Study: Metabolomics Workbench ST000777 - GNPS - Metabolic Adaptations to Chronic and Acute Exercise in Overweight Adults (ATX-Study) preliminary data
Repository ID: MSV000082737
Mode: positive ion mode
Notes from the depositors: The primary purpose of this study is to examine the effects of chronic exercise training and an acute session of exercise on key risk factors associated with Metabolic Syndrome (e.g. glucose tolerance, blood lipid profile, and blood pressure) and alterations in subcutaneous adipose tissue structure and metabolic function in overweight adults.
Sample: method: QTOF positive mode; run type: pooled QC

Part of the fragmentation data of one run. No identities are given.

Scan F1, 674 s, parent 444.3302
> 89.0590 31
> 102.1261 175
> 116.1399 87
> 121.0629 36
> 133.0839 56
> 165.0893 104
> 185.1233 165
> 209.1125 23
> 315.1801 858
> 371.2328 125
> 427.3038 739
> 444.3288 999

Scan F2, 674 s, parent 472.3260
> 88.1121 63
> 277.2202 56
> 315.1707 224
> 315.1851 179
> 427.3100 69
> 472.3233 999

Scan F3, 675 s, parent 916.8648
> 547.4679 19
> 573.4883 34
> 575.4956 17
> 577.5167 25
> 587.5375 22
> 589.5522 37
> 591.5681 28
> 601.5182 107
> 603.5326 56
> 617.5853 479
> 619.6002 657
> 629.5539 26
> 631.5563 25
> 643.6039 69
> 645.6191 176
> 671.6317 30
> 899.8407 160
> 916.8582 999

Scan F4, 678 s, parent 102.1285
> 58.0681 72
> 60.0474 205
> 60.0845 370
> 72.0839 14
> 74.0982 43
> 102.1295 999

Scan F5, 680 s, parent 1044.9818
> 88.1145 45
> 100.1162 26
> 102.1281 53
> 689.6420 16
> 787.7781 17
> 984.7510 41
> 1041.4747 26
> 1044.9791 999

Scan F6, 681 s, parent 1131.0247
> 263.2371 8
> 547.4663 11
> 549.4782 11
> 551.5002 27
> 551.5201 10
> 573.4853 26
> 575.5035 144
> 577.5172 242
> 579.5241 11
> 601.5152 256
> 603.5307 40
> 605.5463 26
> 829.7309 23
> 831.7385 11
> 831.7618 10
> 839.7405 25
> 857.7548 251
> 859.7772 9
> 1070.8309 10
> 1113.9890 22
> 1114.0204 9
> 1131.0154 999

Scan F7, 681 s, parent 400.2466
> 73.0317 202
> 88.1153 999
> 89.0634 45
> 89.1260 134
> 121.0689 104
> 165.0939 91
> 271.1448 78
> 271.1584 567
> 279.9385 317
> 327.1999 257
> 355.1944 357
> 383.2724 278
> 400.2425 946

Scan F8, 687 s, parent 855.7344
> 599.4960 52
> 781.7575 109
> 782.7621 161
> 855.7345 999

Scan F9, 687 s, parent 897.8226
> 575.5052 11
> 576.4980 10
> 598.4787 18
> 599.5041 33
> 600.5076 46
> 601.5229 6
> 602.5181 23
> 624.5736 8
> 641.5755 6
> 824.7952 14
> 862.7443 7
> 880.7457 41
> 897.8171 999

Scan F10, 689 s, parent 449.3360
> 59.0659 374
> 88.1138 98
> 102.1305 140
> 449.3364 999

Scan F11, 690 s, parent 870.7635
> 177.1641 44
> 311.2610 43
> 571.4713 358
> 573.4867 999
> 575.5025 680
> 597.4494 40
> 597.4851 426
> 599.5026 531
> 601.5114 100
> 793.5684 69
> 853.6970 48
> 853.7116 119
> 853.7308 267

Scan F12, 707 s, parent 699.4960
> 120.9659 9
> 253.2581 10
> 309.1284 6
> 429.2282 6
> 447.2417 19
> 522.1363 13
> 579.5333 195
> 601.5157 263
> 617.4990 10
> 638.1579 24
> 639.1601 60
> 657.1637 6
> 682.4946 10
> 699.4912 999

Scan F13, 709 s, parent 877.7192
> 575.5014 46
> 576.5026 53
> 577.5164 566
> 578.5221 845
> 579.5249 45
> 580.5343 67
> 597.4838 20
> 602.5231 19
> 603.5315 330
> 604.5355 553
> 606.5474 25
> 860.7727 50
> 877.7241 999

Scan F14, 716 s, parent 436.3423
> 88.1102 53
> 102.1323 120
> 149.0260 202
> 256.9660 61
> 257.0276 61
> 271.9613 47
> 271.9771 266
> 279.1764 190
> 292.1347 49
> 316.0398 67
> 348.1310 53
> 353.1910 116
> 353.2122 89
> 375.9882 165
> 376.0234 73
> 376.0699 73
> 376.1028 92
> 391.2845 244
> 419.2302 58
> 419.2852 58
> 419.3242 155
> 436.3439 999

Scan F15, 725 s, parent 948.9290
> 88.1138 35
> 563.5380 81
> 577.5162 119
> 591.5656 38
> 601.5112 20
> 603.5272 27
> 647.6254 62
> 649.5147 23
> 649.6461 675
> 661.6104 20
> 663.6351 21
> 675.6615 492
> 677.6783 105
> 689.6361 36
> 703.6889 27
> 879.7403 50
> 880.7584 19
> 882.7589 21
> 931.7886 33
> 931.9021 127
> 948.9193 999

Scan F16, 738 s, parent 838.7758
> 521.2543 19
> 537.4870 170
> 551.5031 230
> 565.5172 595
> 579.5311 122
> 593.5529 34
> 653.5606 19
> 761.5079 214
> 773.5403 134
> 791.5480 127
> 803.5964 16
> 821.5838 16
> 838.7815 999

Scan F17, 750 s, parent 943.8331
> 59.0612 17
> 88.1154 26
> 858.7366 25
> 883.7783 26
> 885.7799 200
> 943.8393 999

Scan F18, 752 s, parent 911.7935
> 826.6937 20
> 838.8317 12
> 853.7191 28
> 864.5756 6
> 894.6443 5
> 911.7971 999

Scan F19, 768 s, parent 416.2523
> 88.1133 999
> 311.9003 22
> 330.9700 20
> 355.9485 51
> 371.2267 29
> 399.2191 44
> 399.2388 40

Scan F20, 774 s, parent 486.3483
> 88.1128 251
> 357.1530 12
> 486.3499 999

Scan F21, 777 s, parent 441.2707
> 88.1125 492
> 189.0060 240
> 261.0301 847
> 362.9997 999

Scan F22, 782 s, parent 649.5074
> 88.1123 186
> 259.1135 70
> 562.3999 999

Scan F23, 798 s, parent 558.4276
> 88.1123 44
> 413.2730 14
> 558.4343 999

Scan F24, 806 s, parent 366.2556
> 84.0803 21
> 88.1133 429
> 201.0470 110
> 204.0533 24
> 279.0925 999
> 366.2569 153

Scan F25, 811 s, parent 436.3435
> 88.1135 105
> 102.1247 25
> 149.0224 280
> 213.9333 55
> 263.0554 161
> 271.9773 102
> 271.9890 61
> 348.0373 93
> 376.0423 96
> 391.2854 393
> 419.2445 76
> 419.3141 102
> 436.3378 999

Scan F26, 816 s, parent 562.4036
> 88.1127 113
> 562.3983 999

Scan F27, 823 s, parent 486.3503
> 87.0457 11
> 88.1133 140
> 102.1256 18
> 269.1104 44
> 486.3467 999

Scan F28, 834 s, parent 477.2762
> 88.1115 17
> 105.0277 13
> 234.9485 14
> 263.0258 15
> 263.0933 25
> 268.9950 20
> 269.0270 15
> 296.8274 11
> 345.0910 23
> 347.9909 23
> 356.8837 17
> 356.9192 67
> 356.9490 43
> 356.9783 23
> 372.9453 24
> 375.0251 24
> 398.9843 25
> 416.9734 100
> 417.0442 13
> 417.1450 13
> 433.0169 70
> 477.2802 999

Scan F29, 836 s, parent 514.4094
> 88.1133 233
> 102.1223 8
> 240.9520 35
> 327.2020 40
> 413.2679 204
> 429.1370 35
> 431.2315 23
> 454.1043 24
> 454.1990 36
> 514.4081 999

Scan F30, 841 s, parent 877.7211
> 265.2521 20
> 575.5055 27
> 576.5012 29
> 577.5175 300
> 578.5200 502
> 579.5110 16
> 580.5386 29
> 601.5236 13
> 603.5318 240
> 604.5356 329
> 605.5435 11
> 606.5439 15
> 623.5070 10
> 859.7913 10
> 860.7931 21
> 877.7278 999

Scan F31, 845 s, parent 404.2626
> 88.1132 354
> 102.1304 301
> 105.0313 41
> 274.9825 132
> 283.9335 201
> 299.9290 275
> 318.9493 142
> 343.9535 221
> 343.9702 221
> 359.9643 75
> 359.9961 302
> 404.2594 999

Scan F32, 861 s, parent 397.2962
> 59.0638 25
> 88.1137 128
> 102.1272 44
> 128.9542 74
> 173.0441 29
> 232.9612 116
> 256.9664 87
> 258.9340 131
> 276.9460 326
> 292.9879 37
> 320.9464 39
> 336.9674 540
> 337.0156 60
> 338.9695 20
> 397.2952 999

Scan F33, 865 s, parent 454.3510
> 88.1137 133
> 227.0921 57
> 236.0046 46
> 237.0057 59
> 262.9789 27
> 263.0247 72
> 287.1708 29
> 301.1413 99
> 307.0152 52
> 311.1349 45
> 333.0144 54
> 334.1524 39
> 334.9604 31
> 367.0730 32
> 367.1920 32
> 369.1270 41
> 394.1937 50
> 394.2350 34
> 413.2657 999
> 419.3215 35
> 437.3539 53
> 454.3503 330

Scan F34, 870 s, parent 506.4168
> 88.1140 356
> 116.1450 999
> 256.9995 28
> 506.4153 854

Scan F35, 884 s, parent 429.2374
> 88.1115 25
> 102.1293 42
> 165.0905 40
> 221.0043 8
> 272.1545 48
> 308.8275 18
> 308.9522 23
> 368.9397 10
> 368.9743 40
> 429.2380 999

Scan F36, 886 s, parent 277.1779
> 59.0613 25
> 62.9850 97
> 98.9759 936
> 127.9562 36
> 133.9825 98
> 147.9591 39
> 156.9338 320
> 156.9828 80
> 157.0168 999
> 158.0130 575
> 159.0363 127
> 175.9845 28
> 180.9728 43
> 199.0328 30
> 216.9911 305
> 217.0469 501
> 217.0750 94
> 232.9366 138
> 235.1747 33

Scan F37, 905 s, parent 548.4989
> 88.1140 93
> 102.1300 97
> 107.0495 141
> 149.0603 314
> 163.1078 65
> 167.0675 173
> 204.9803 54
> 317.1068 100
> 419.3490 790
> 451.3660 51
> 465.2426 46
> 475.4153 999
> 488.2338 24
> 489.2433 213
> 489.2688 83
> 531.4788 154
> 548.5009 810

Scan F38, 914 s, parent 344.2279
> 98.9855 417
> 133.0876 22
> 152.0630 32
> 153.0701 36
> 174.9914 281
> 215.0260 44
> 233.0394 42
> 251.0002 352
> 251.0480 36
> 327.0074 847
> 327.0783 999
> 327.2022 170
> 344.2245 144

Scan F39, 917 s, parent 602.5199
> 88.1129 999
> 102.1232 32
> 133.0852 72
> 212.1177 296
> 417.2656 64
> 525.2162 179

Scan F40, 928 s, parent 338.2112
> 80.9475 39
> 88.1129 122
> 98.9766 22
> 107.9703 68
> 217.8663 32
> 255.1385 35
> 277.9608 417
> 338.2115 999

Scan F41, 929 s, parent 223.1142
> 93.0286 49
> 102.9665 415
> 103.9570 365
> 112.0519 81
> 131.9642 88
> 149.0225 999
> 162.9274 65
> 163.0238 163
> 165.0049 99
> 177.0526 238
> 181.9739 69
> 181.9853 241
> 195.1265 107

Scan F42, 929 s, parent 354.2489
> 88.1128 498
> 103.0776 73
> 104.9909 74
> 107.9652 426
> 127.0884 109
> 175.1300 128
> 180.9792 260
> 224.9848 253
> 232.9227 147
> 233.9136 111
> 247.9008 76
> 250.0320 76
> 251.9735 268
> 253.1147 269
> 266.0243 236
> 268.9962 316
> 271.1696 79
> 295.2093 124
> 296.1473 83
> 319.2172 215
> 336.9463 133
> 354.2443 999

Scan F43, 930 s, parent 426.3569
> 59.0634 37
> 88.1134 878
> 100.1137 129
> 102.1294 147
> 255.1250 26
> 260.0103 52
> 261.9513 26
> 262.1055 52
> 288.9332 165
> 305.9660 85
> 336.8597 178
> 357.1268 30
> 366.1194 309
> 426.3590 999

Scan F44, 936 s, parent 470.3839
> 88.1132 331
> 385.1823 173
> 470.3817 999

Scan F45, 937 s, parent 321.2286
> 80.9518 89
> 84.0834 90
> 104.9919 202
> 149.0212 391
> 156.9696 386
> 157.0257 232
> 200.9580 175
> 200.9702 175
> 201.0029 140
> 216.9229 291
> 217.0253 399
> 238.1491 285
> 238.9280 114
> 238.9355 133
> 242.9713 999
> 260.9613 398
> 260.9862 856
> 261.0193 179
> 261.0735 279
> 261.1750 239
> 262.9833 520
> 279.1777 124

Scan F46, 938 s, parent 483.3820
> 80.9557 164
> 88.1096 456
> 102.1241 184
> 132.1348 279
> 214.9883 267
> 269.1032 398
> 274.9454 403
> 295.1508 104
> 318.9964 108
> 319.0140 108
> 340.1845 112
> 360.8530 231
> 423.1047 250
> 423.1396 250
> 423.2078 999
> 483.3752 667

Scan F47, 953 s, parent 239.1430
> 80.9482 51
> 84.0781 15
> 89.1125 8
> 102.0897 8
> 102.1274 54
> 105.0357 96
> 105.0397 17
> 127.0481 46
> 155.0476 81
> 163.0766 172
> 180.9777 82
> 197.0917 155
> 197.1306 11
> 239.1397 999

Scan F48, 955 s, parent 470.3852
> 88.1135 212
> 102.1307 17
> 107.9676 9
> 143.1142 40
> 321.0440 15
> 349.9440 78
> 385.1698 74
> 385.2233 66
> 410.0030 76
> 410.0454 51
> 410.0633 34
> 453.3980 71
> 470.3860 999

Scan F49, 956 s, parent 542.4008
> 88.1115 168
> 143.1552 13
> 196.9756 145
> 209.0204 83
> 222.9909 37
> 225.0031 43
> 235.0297 88
> 253.0339 97
> 277.0874 12
> 302.2112 25
> 374.9775 83
> 422.0878 15
> 438.1102 45
> 438.1226 15
> 465.2830 62
> 482.0962 157
> 482.2139 47
> 482.2443 39
> 495.3082 64
> 507.3373 556
> 524.3685 49
> 542.3973 999

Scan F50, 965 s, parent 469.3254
> 88.1130 60
> 408.9843 129
> 409.0143 193
> 469.3292 999

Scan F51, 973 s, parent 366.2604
> 88.1138 400
> 102.1304 32
> 201.0468 101
> 261.9756 25
> 263.0188 38
> 264.0252 25
> 265.1443 35
> 279.0929 999
> 279.1837 20
> 280.9478 26
> 296.9184 21
> 305.9492 24
> 306.0656 23
> 331.9559 28
> 366.2597 128

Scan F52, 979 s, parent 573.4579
> 59.0628 999
> 88.1129 163
> 415.2751 530
> 453.1852 831
> 513.1973 589

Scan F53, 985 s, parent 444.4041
> 57.0711 21
> 89.0615 43
> 102.1286 37
> 121.0647 64
> 133.0864 94
> 147.0821 24
> 165.0911 94
> 177.1134 35
> 185.1169 89
> 209.1169 44
> 233.1910 42
> 277.2163 75
> 315.1795 575
> 371.2341 31
> 399.2254 25
> 427.3029 999
> 427.3775 202
> 444.3975 66

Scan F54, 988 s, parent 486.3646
> 87.0455 221
> 88.1128 999
> 269.1049 388

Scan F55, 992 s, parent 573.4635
> 59.0626 70
> 415.2678 84
> 453.1786 88
> 513.1844 56
> 513.2308 75
> 573.4668 999

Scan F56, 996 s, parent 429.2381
> 88.1114 54
> 102.1315 49
> 103.1267 38
> 126.9801 26
> 221.0075 34
> 236.9368 53
> 300.1599 30
> 307.9298 40
> 308.9059 30
> 308.9578 60
> 309.9225 20
> 322.9753 21
> 324.9836 31
> 325.0027 21
> 327.9495 31
> 332.8625 31
> 368.9563 99
> 368.9766 60
> 368.9983 55
> 369.0227 99
> 369.0742 44
> 429.2372 999

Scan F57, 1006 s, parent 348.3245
> 88.1160 75
> 98.9855 579
> 167.9816 68
> 174.9918 125
> 176.9884 251
> 183.9890 307
> 202.0009 67
> 228.9641 98
> 244.0455 221
> 252.9977 356
> 254.9995 238
> 262.9814 246
> 276.8970 252
> 287.9844 67
> 288.0327 101
> 294.9084 235
> 313.2721 70
> 331.0045 999
> 331.1745 113
> 331.2535 68
> 331.2869 100
> 348.3256 570

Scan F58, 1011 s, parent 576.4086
> 89.0614 21
> 102.1281 7
> 516.2026 90
> 559.3818 131
> 576.4073 999

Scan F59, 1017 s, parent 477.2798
> 88.1130 36
> 263.0205 75
> 263.0867 34
> 269.0396 100
> 328.9817 54
> 334.9826 62
> 345.1006 90
> 348.0273 31
> 356.9333 40
> 356.9620 92
> 372.9593 57
> 388.9738 25
> 394.2443 59
> 398.9524 25
> 399.0045 34
> 416.9322 116
> 416.9775 47
> 417.0150 43
> 417.0582 77
> 432.9674 26
> 433.0317 123
> 477.2814 999

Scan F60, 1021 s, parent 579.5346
> 59.0672 22
> 88.1149 22
> 128.9552 7
> 189.1051 12
> 459.2213 18
> 492.2721 13
> 519.2596 26
> 519.2934 20
> 561.2752 7
> 579.5340 999

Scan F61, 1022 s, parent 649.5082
> 88.1126 184
> 258.1127 27
> 259.1182 27
> 562.4029 999
> 589.3138 81
> 649.5093 207

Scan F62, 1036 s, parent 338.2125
> 80.9500 44
> 88.1143 209
> 104.9937 126
> 107.9646 77
> 217.8635 401
> 255.1426 39
> 277.9501 123
> 277.9642 123
> 296.1989 42
> 338.2104 999

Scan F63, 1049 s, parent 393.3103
> 71.0879 44
> 114.1353 33
> 149.0236 999
> 150.0265 957
> 151.0290 548
> 167.0337 119
> 168.0372 119
> 169.0395 92
> 271.9426 68
> 272.9446 119
> 272.9686 41
> 280.1587 33
> 281.1627 90
> 287.8979 75
> 296.9121 40
> 297.9151 127
> 310.1505 38
> 315.9256 98
> 332.9539 87
> 332.9889 34
> 333.0178 48
> 333.0459 39
